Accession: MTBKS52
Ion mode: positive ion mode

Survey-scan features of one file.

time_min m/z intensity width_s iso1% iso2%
2.24 156.979 6.1e0 4 - -
2.24 136.081 5.1e0 5 - -
2.24 396.058 5.1e0 6 - -
2.25 160.081 2.5e1 5 - -
2.27 182.082 1.0e1 3 - -
2.27 182.963 8.1e0 3 - -
2.27 130.049 1.1e1 6 - -
2.27 139.033 6.4e0 4 - -
2.27 159.976 6.1e0 5 - -
2.27 101.042 5.7e0 4 - -
2.28 130.973 4.4e1 6 - -
2.30 120.068 7.2e0 5 - -
2.32 115.970 1.1e1 4 - -
2.34 116.076 8.3e0 2 - -
2.34 156.973 6.1e0 6 - -
2.35 114.976 1.4e1 4 - -
2.35 275.094 1.2e1 7 - -
2.36 130.968 4.3e1 6 - -
2.37 271.081 3.1e1 4 - -
2.38 367.189 5.1e0 4 - -
2.38 130.052 7.2e0 3 - -
2.39 113.967 5.2e1 30 - -
2.39 459.212 2.6e1 2 - -
2.41 130.972 4.6e1 5 - -
2.42 115.972 1.0e1 3 - -
2.42 439.221 5.1e0 3 - -
2.43 169.054 5.7e1 4 - -
2.43 128.958 4.9e1 10 - -
2.44 157.050 1.3e1 4 - -
2.44 111.032 1.9e1 5 - -
2.45 138.055 1.2e1 3 - -
2.46 141.963 4.7e1 10 - -
2.46 443.163 2.4e1 3 - -
2.46 445.200 1.1e1 4 - -
2.47 116.066 9.1e0 5 - -
2.48 100.507 5.1e0 4 - -
2.48 140.959 5.1e0 6 - -
2.49 288.194 2.2e1 4 - -
2.49 171.149 1.0e1 4 - -
2.49 117.941 1.2e1 4 - -
2.51 112.018 1.2e1 3 - -
2.53 454.167 5.1e0 7 - -
2.54 149.062 8.5e1 3 - -
2.54 103.055 6.4e1 4 - -
2.55 338.102 3.7e1 4 - -
2.56 179.076 5.1e1 4 - -
2.57 137.065 7.1e1 3 - -
2.57 130.973 4.4e1 11 - -
2.57 499.172 7.4e0 5 - -
2.57 165.059 6.1e0 5 - -
2.59 113.968 5.5e1 6 - -
2.59 128.955 4.7e1 6 - -
2.59 111.983 1.0e1 8 - -
2.59 157.988 3.3e0 3 - -
2.61 206.046 2.4e1 4 - -
2.61 313.933 5.1e0 7 - -
2.62 102.095 8.1e0 5 - -
2.63 384.017 2.0e1 4 - -
2.63 112.967 7.1e0 6 - -
2.64 308.099 7.3e1 5 - -
2.65 318.192 4.1e1 4 - -
2.65 157.140 2.1e1 4 - -
2.65 137.026 1.6e1 3 - -
2.66 143.117 7.1e0 6 - -
2.66 217.112 4.2e1 3 - -
2.67 113.969 4.3e1 5 - -
2.68 120.088 2.0e1 3 - -
2.68 139.037 1.8e1 4 - -
2.68 249.063 5.1e0 5 - -
2.69 169.985 8.1e0 3 - -
2.71 221.130 7.7e1 3 - -
2.71 422.164 4.6e1 7 - -
2.71 350.181 4.1e0 5 - -
2.72 116.071 1.5e1 5 - -
2.72 120.080 1.4e1 4 - -
2.72 117.935 4.1e0 3 - -
2.73 281.154 4.5e1 3 - -
2.73 179.073 7.6e0 3 - -
2.74 128.954 4.6e1 10 - -
2.74 169.977 1.1e1 9 - -
2.74 110.020 7.1e0 5 - -
2.75 157.032 6.1e0 4 - -
2.75 156.961 5.1e0 5 - -
2.76 100.504 4.1e0 6 - -
2.77 308.096 1.0e2 4 - -
2.77 260.170 6.2e1 2 - -
2.77 113.969 4.6e1 4 - -
2.77 158.084 2.5e1 4 - -
2.78 159.037 5.3e1 4 - -
2.78 114.076 1.9e1 3 - -
2.78 119.055 4.1e0 3 - -
2.80 202.957 6.2e0 6 - -
2.81 145.938 1.1e1 7 - -
2.82 137.994 6.1e0 6 - -
2.83 113.964 4.5e1 2 - -
2.83 154.996 1.1e1 5 - -
2.86 317.190 4.1e0 5 - -
2.87 139.028 1.0e1 4 - -
2.88 130.972 6.1e1 25 - -
2.88 288.197 1.8e1 4 - -
2.88 447.234 7.1e0 5 - -
2.89 149.949 6.1e0 5 - -
2.91 357.226 6.1e0 3 - -
2.92 458.252 3.0e0 6 - -
2.93 319.140 1.2e2 3 - -
2.93 100.505 8.1e0 9 - -
2.94 275.893 5.1e0 3 - -
2.94 137.074 5.1e0 4 - -
2.95 518.257 1.3e1 3 - -
2.95 149.963 5.1e0 3 - -
2.96 113.970 5.7e1 7 - -
2.97 128.956 4.5e1 12 - -
2.97 141.966 3.7e1 4 - -
2.99 158.968 8.2e1 36 - -
2.99 143.965 8.1e0 7 - -
2.99 117.957 6.1e0 5 - -
2.99 510.228 4.1e0 3 - -
2.99 113.966 5.3e1 13 - -
2.99 111.984 1.1e1 6 - -
3.00 403.206 5.1e0 4 - -
3.00 523.247 3.0e0 4 - -
3.01 534.285 5.1e0 8 - -
3.04 111.027 2.8e1 12 - -
3.04 112.020 6.9e0 4 - -
3.05 141.962 3.7e1 11 - -
3.06 156.972 6.6e0 5 - -
3.07 116.070 1.0e1 4 - -
3.07 100.507 8.1e0 6 - -
3.07 132.100 4.1e0 5 - -
3.09 129.038 7.1e0 4 - -
3.10 159.971 9.1e0 3 - -
3.11 186.960 2.2e1 5 - -
3.11 151.073 1.4e1 4 - -
3.11 103.043 1.1e1 3 - -
3.11 110.020 8.8e0 3 - -
3.11 154.991 8.5e0 4 - -
3.11 115.077 4.1e0 4 - -
3.13 169.980 7.1e0 5 - -
3.14 700.161 2.0e1 5 - -
3.15 545.346 8.1e0 4 - -
3.15 139.021 7.6e0 5 - -
3.15 128.957 4.2e1 9 - -
3.15 117.935 7.8e0 3 - -
3.16 149.955 7.1e0 5 - -
3.18 206.109 7.1e1 3 - -
3.18 143.952 5.1e0 5 - -
3.20 209.095 2.2e1 4 - -
3.21 545.293 4.2e0 4 - -
3.21 243.183 1.8e1 4 - -
3.22 353.092 8.4e1 3 - -
3.22 207.072 5.6e1 3 - -
3.23 139.040 7.7e0 4 - -
3.24 166.090 1.9e1 4 - -
3.25 112.960 9.6e0 7 - -
3.26 186.961 2.2e1 6 - -
3.27 114.077 1.6e1 7 - -
3.29 111.026 3.8e1 6 - -
3.29 360.232 2.0e1 4 - -
3.29 394.192 6.1e0 5 - -
3.30 100.508 9.1e0 4 - -
3.31 141.966 4.7e1 8 - -
3.31 195.073 2.5e1 3 - -
3.34 757.234 1.1e2 2 - -
3.39 186.966 2.2e1 3 - -
3.40 141.964 4.3e1 3 - -
3.40 144.064 1.3e1 3 - -
3.41 130.971 5.3e1 7 - -
3.41 159.977 8.1e0 3 - -
3.43 117.931 6.1e0 5 - -
3.43 286.162 6.1e0 4 - -
3.43 130.005 4.1e0 3 - -
3.44 158.970 8.0e1 4 - -
3.45 113.967 6.0e1 25 - -
3.45 100.509 7.1e0 9 - -
3.45 348.064 5.2e0 3 - -
3.47 158.967 8.6e1 21 - -
3.47 140.953 7.1e0 5 - -
3.48 162.026 1.3e1 2 - -
3.48 374.230 3.5e1 2 - -
3.48 111.021 2.8e1 6 - -
3.49 130.972 5.7e1 7 - -
3.49 139.037 7.1e0 7 - -
3.50 128.960 3.6e1 5 - -
3.53 158.969 8.9e1 8 - -
3.54 743.222 8.6e1 4 - -
3.55 279.145 8.4e1 4 - -
3.55 154.999 9.6e0 5 - -
3.55 112.972 7.1e0 4 - -
3.56 111.026 2.9e1 4 - -
3.56 139.030 1.1e1 5 - -
3.57 259.137 1.1e1 5 - -
3.57 485.102 5.1e0 4 - -
3.60 603.143 1.1e2 3 - -
3.62 141.965 4.1e1 6 - -
3.62 646.134 8.1e0 4 - -
3.64 114.073 1.2e1 7 - -
3.64 115.965 1.0e1 5 - -
3.65 177.063 1.1e2 5 - -
3.66 468.138 3.4e1 4 - -
3.66 114.981 1.7e1 4 - -
